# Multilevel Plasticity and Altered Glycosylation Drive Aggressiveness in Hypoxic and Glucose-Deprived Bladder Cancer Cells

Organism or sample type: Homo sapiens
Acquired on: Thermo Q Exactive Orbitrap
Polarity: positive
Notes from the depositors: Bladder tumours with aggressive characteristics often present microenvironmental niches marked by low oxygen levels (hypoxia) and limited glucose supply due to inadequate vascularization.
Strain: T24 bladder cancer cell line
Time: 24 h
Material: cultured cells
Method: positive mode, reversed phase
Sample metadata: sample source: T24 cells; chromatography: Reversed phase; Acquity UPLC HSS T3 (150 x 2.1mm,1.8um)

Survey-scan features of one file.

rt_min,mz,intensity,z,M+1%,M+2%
12.98,136.0377,2.2e5,-,-,-
12.98,136.0042,2.1e5,-,-,-
12.98,149.1173,4.7e4,-,-,-
12.98,124.0760,4.3e4,-,-,-
13.00,206.0997,5.6e4,-,-,-
13.00,150.0863,5.3e4,-,-,-
13.00,467.4440,4.8e4,-,-,-
13.00,174.1890,4.6e4,-,-,-
13.02,541.4980,1.4e5,-,-,-
13.02,724.5258,6.2e4,-,-,-
13.02,500.4254,5.5e4,-,-,-
13.02,457.4597,4.8e4,-,-,-
13.05,121.0511,2.9e5,-,-,-
13.05,136.0130,1.9e5,-,-,-
13.05,574.5094,1.6e5,-,-,-
13.05,567.5139,9.1e4,-,-,-
13.05,270.3154,5.8e4,-,-,-
13.05,496.4633,5.6e4,-,-,-
13.05,128.0818,4.3e4,-,-,-
13.07,112.0509,7.5e4,-,-,-
13.07,136.0409,7.4e4,-,-,-
13.07,174.0915,6.6e4,-,-,-
13.07,130.1990,5.7e4,-,-,-
13.07,159.1572,5.5e4,-,-,-
13.07,754.5345,4.9e4,-,-,-
13.07,608.4919,4.7e4,-,-,-
13.07,495.4758,4.4e4,-,-,-
13.07,114.1242,4.3e4,-,-,-
13.07,482.4051,4.0e4,-,-,-
13.09,130.1642,5.1e4,-,-,-
13.09,150.0434,5.0e4,-,-,-
13.09,174.1355,5.0e4,-,-,-
13.09,220.1822,4.9e4,-,-,-
13.09,139.0747,4.0e4,-,-,-
13.11,157.0834,5.0e4,-,-,-
13.11,137.1325,4.8e4,-,-,-
13.14,520.5104,1.2e5,-,-,-
13.14,155.1067,5.5e4,-,-,-
13.14,812.6138,5.2e4,-,-,-
13.14,512.4760,4.7e4,-,-,-
13.14,86.0607,4.3e4,-,-,-
13.14,151.0368,4.3e4,-,-,-
13.16,539.5230,1.6e5,-,-,-
13.16,688.1979,1.0e5,-,-,-
13.16,763.5928,6.2e4,-,-,-
13.16,130.1196,5.2e4,-,-,-
13.16,730.5374,4.9e4,-,-,-
13.16,103.0951,4.8e4,-,-,-
13.16,105.0703,4.7e4,-,-,-
13.16,471.4755,4.2e4,-,-,-
13.18,149.1173,5.1e4,-,-,-
13.18,449.3972,5.0e4,-,-,-
13.20,120.1022,2.4e5,-,-,-
13.20,199.1301,5.3e4,-,-,-
13.20,153.1274,4.6e4,-,-,-
13.23,530.5001,6.6e4,-,-,-
13.23,110.0604,6.5e4,-,-,-
13.23,693.5600,6.3e4,-,-,-
13.23,137.0595,4.7e4,-,-,-
13.23,178.0321,4.3e4,-,-,-
13.25,245.1358,7.5e4,-,-,-
13.25,317.1147,4.7e4,-,-,-
13.25,115.0757,4.6e4,-,-,-
13.32,136.0033,2.0e5,-,-,-
13.32,256.2634,1.0e5,-,-,-
13.32,663.4529,7.6e4,-,-,-
13.32,596.5422,7.5e4,-,-,-
13.32,174.0889,5.0e4,-,-,-
13.32,522.5025,4.9e4,-,-,-
13.34,206.0996,4.7e4,-,-,-
13.34,114.0591,4.4e4,-,-,-
13.34,199.1693,4.1e4,-,-,-
13.36,538.1445,3.0e5,1,42,-
13.36,794.6027,6.2e4,-,-,-
13.36,617.4732,4.8e4,-,-,-
13.36,134.0603,4.5e4,-,-,-
13.36,483.4753,4.4e4,-,-,-
13.36,150.0311,4.2e4,-,-,-
13.38,521.1180,1.3e5,-,-,-
13.38,603.5159,4.8e4,-,-,-
13.38,125.0599,4.8e4,-,-,-
13.41,908.2337,4.5e4,-,-,-
13.43,136.0087,7.4e4,-,-,-
13.43,680.4796,4.2e4,-,-,-
13.43,344.2276,4.0e4,-,-,-
13.45,175.0814,5.1e4,-,-,-
13.47,603.4583,5.4e4,-,-,-
13.47,214.0156,3.7e4,-,-,-
13.50,136.0313,1.9e5,-,-,-
13.50,150.0434,5.0e4,-,-,-
13.50,151.0368,4.8e4,-,-,-
13.52,103.0951,5.8e4,-,-,-
13.52,164.1071,5.3e4,-,-,-
13.52,483.4756,5.2e4,-,-,-
13.52,426.4091,5.1e4,-,-,-
13.52,909.2344,5.1e4,-,-,-
13.52,121.9663,5.0e4,-,-,-
13.52,130.1642,4.6e4,-,-,-
13.52,515.4276,4.1e4,-,-,-
13.54,744.5518,1.1e5,-,-,-
13.54,518.4974,6.6e4,-,-,-
13.54,496.4632,5.5e4,-,-,-
13.54,522.5308,4.5e4,-,-,-
13.56,832.2376,1.2e5,-,-,-
13.56,689.4958,1.1e5,1,53,-
13.56,546.5322,5.3e4,-,-,-
13.56,617.4732,5.1e4,-,-,-
13.56,177.1023,4.9e4,-,-,-
13.56,139.0746,4.5e4,-,-,-
13.59,718.5726,2.2e5,-,-,-
13.59,591.5154,5.7e4,-,-,-
13.59,705.5827,4.6e4,-,-,-
13.61,273.1670,1.9e5,-,-,-
13.61,86.0970,6.9e4,-,-,-
13.61,109.0845,6.1e4,-,-,-
13.61,214.1260,4.5e4,-,-,-
13.63,532.4871,3.7e4,-,-,-
13.65,123.0808,6.4e4,-,-,-
13.65,175.0814,5.4e4,-,-,-
13.65,633.5040,4.7e4,-,-,-
13.65,283.1750,4.5e4,-,-,-
13.68,512.4760,6.6e4,-,-,-
13.68,150.0315,4.2e4,-,-,-
13.70,510.5039,6.5e4,-,-,-
13.70,601.4991,5.5e4,-,-,-
13.70,155.1066,5.2e4,-,-,-
13.70,86.0607,4.7e4,-,-,-
13.70,535.5451,4.7e4,-,-,-
13.70,242.2840,4.1e4,-,-,-
13.72,628.5109,5.7e4,-,-,-
13.72,560.5389,5.2e4,-,-,-
13.72,761.2188,4.9e4,-,-,-
13.72,794.6028,4.9e4,-,-,-
13.72,161.1324,4.6e4,-,-,-
13.72,551.4278,4.4e4,-,-,-
13.74,199.1694,4.3e4,-,-,-
13.74,138.0910,4.0e4,-,-,-
13.77,503.4269,5.0e4,-,-,-
13.79,121.0651,6.2e4,-,-,-
13.79,115.0756,5.6e4,-,-,-
13.79,171.1380,5.4e4,-,-,-
13.79,693.5602,4.9e4,-,-,-
13.79,137.0595,4.6e4,-,-,-
13.81,174.1356,4.1e4,-,-,-
13.83,157.0834,5.0e4,-,-,-
13.83,522.5027,4.7e4,-,-,-
13.86,136.0050,2.3e5,-,-,-
13.86,136.0398,1.8e5,-,-,-
13.86,154.1227,5.3e4,-,-,-
13.86,547.4728,5.1e4,-,-,-
13.88,125.0599,4.7e4,-,-,-
13.88,137.1325,4.5e4,-,-,-
13.88,525.4876,4.4e4,-,-,-
13.90,189.1102,5.6e4,-,-,-
13.92,587.5209,7.8e4,-,-,-
13.92,605.5146,5.4e4,-,-,-
13.92,153.0908,4.5e4,-,-,-
13.95,199.1300,5.6e4,-,-,-
13.95,171.0991,4.9e4,-,-,-
13.95,178.0321,4.3e4,-,-,-
13.97,419.3153,1.3e5,-,-,-
13.97,791.5753,8.9e4,1,67,-
13.97,664.5274,6.9e4,-,-,-
13.97,620.5413,5.3e4,-,-,-
13.97,431.3518,4.4e4,-,-,-
13.97,174.1892,4.2e4,-,-,-
13.99,81.0177,5.7e4,-,-,-
13.99,105.0703,4.7e4,-,-,-
13.99,130.1541,3.9e4,-,-,-
14.01,526.5101,2.4e5,-,-,-
14.01,422.3777,4.3e4,-,-,-
14.01,196.1262,4.1e4,-,-,-
14.04,584.4932,2.2e5,-,-,-
14.04,790.5717,1.7e5,-,-,-
14.04,188.9577,6.7e4,-,-,-
14.04,486.4096,5.4e4,-,-,-
14.04,174.0889,5.2e4,-,-,-
14.04,130.1642,5.1e4,-,-,-
14.04,503.4274,5.1e4,-,-,-
14.04,527.4267,4.0e4,-,-,-
14.04,482.4053,3.8e4,-,-,-
14.06,766.5351,8.8e4,-,-,-
14.06,503.4820,4.6e4,-,-,-
14.06,535.5447,4.3e4,-,-,-
14.08,750.5397,6.1e4,-,-,-
14.08,85.0848,5.7e4,-,-,-
14.08,551.4277,5.5e4,-,-,-
14.08,794.6028,5.3e4,-,-,-
14.08,617.4738,4.8e4,-,-,-
14.08,220.1823,4.1e4,-,-,-
14.08,153.1274,4.0e4,-,-,-
14.08,139.0611,3.6e4,-,-,-
14.10,136.0374,1.7e5,-,-,-
14.10,745.5555,4.7e4,-,-,-
14.13,702.2120,1.0e5,-,-,-
14.13,159.1572,4.6e4,-,-,-
14.13,908.2342,4.4e4,-,-,-
14.13,130.1198,4.2e4,-,-,-
14.13,149.9883,4.2e4,-,-,-
14.13,479.4443,4.0e4,-,-,-
